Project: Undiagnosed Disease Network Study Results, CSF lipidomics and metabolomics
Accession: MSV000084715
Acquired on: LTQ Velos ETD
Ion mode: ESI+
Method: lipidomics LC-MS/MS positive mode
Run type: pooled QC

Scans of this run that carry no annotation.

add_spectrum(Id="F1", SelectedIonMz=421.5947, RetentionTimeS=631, mz_array=[365.248, 361.148, 338.961, 288.233, 256.950, 158.094, 152.071, 123.082, 97.123, 92.998], intensity_array=[10, 5, 5, 7, 5, 5, 100, 6, 5, 6])

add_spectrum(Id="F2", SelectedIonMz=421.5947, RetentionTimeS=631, mz_array=[404.320, 403.312, 389.319, 386.196, 385.154, 375.342, 365.329, 363.149, 362.077, 361.245, 336.837, 321.263, 271.281, 239.168, 155.070, 152.003, 134.027], intensity_array=[20, 57, 5, 6, 5, 4, 19, 9, 4, 10, 9, 6, 9, 8, 4, 100, 8])

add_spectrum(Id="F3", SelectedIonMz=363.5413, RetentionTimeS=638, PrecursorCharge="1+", mz_array=[349.093, 335.341, 306.713, 236.144, 201.245, 186.151, 153.102, 149.025, 109.102, 95.907], intensity_array=[48, 50, 47, 52, 50, 47, 100, 58, 68, 53])

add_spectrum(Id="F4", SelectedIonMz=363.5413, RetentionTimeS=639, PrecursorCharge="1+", mz_array=[347.316, 345.387, 335.309, 327.351, 305.217, 303.262, 247.019, 195.211, 191.044, 99.132], intensity_array=[27, 100, 11, 6, 7, 5, 9, 6, 6, 7])

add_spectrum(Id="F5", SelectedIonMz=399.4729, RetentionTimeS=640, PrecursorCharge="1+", mz_array=[381.234, 376.391, 311.291, 299.144, 115.058], intensity_array=[8, 4, 100, 21, 5])

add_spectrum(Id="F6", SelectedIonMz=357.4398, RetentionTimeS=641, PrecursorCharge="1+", mz_array=[340.217, 339.282, 338.396, 327.229, 321.278, 315.252, 313.163, 311.244, 309.327, 301.355, 299.035, 296.874, 283.225, 269.281, 236.209, 225.206, 223.094, 209.048, 183.238, 181.146, 169.182, 152.969], intensity_array=[13, 100, 9, 9, 8, 9, 7, 14, 7, 7, 13, 18, 9, 20, 7, 11, 8, 11, 8, 6, 7, 8])

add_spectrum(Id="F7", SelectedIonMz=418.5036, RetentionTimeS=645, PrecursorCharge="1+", mz_array=[377.460, 376.457, 357.441], intensity_array=[25, 100, 10])

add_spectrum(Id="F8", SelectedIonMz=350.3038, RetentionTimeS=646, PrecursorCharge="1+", mz_array=[333.221, 332.242, 218.110, 171.096, 144.132, 143.171], intensity_array=[5, 10, 90, 100, 6, 5])

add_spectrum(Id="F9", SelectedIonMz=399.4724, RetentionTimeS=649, mz_array=[311.295, 199.074, 146.093, 115.073], intensity_array=[100, 8, 12, 23])

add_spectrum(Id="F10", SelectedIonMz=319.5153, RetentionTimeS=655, mz_array=[111.298, 95.271], intensity_array=[100, 98])

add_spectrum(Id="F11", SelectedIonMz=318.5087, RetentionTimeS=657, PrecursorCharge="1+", mz_array=[223.269, 208.236, 174.164, 108.148, 95.110], intensity_array=[42, 7, 7, 18, 100])

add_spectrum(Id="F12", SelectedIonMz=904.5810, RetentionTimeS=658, mz_array=[887.827, 886.886, 856.563, 800.524, 630.353, 385.439, 341.342], intensity_array=[100, 14, 26, 18, 5, 5, 6])
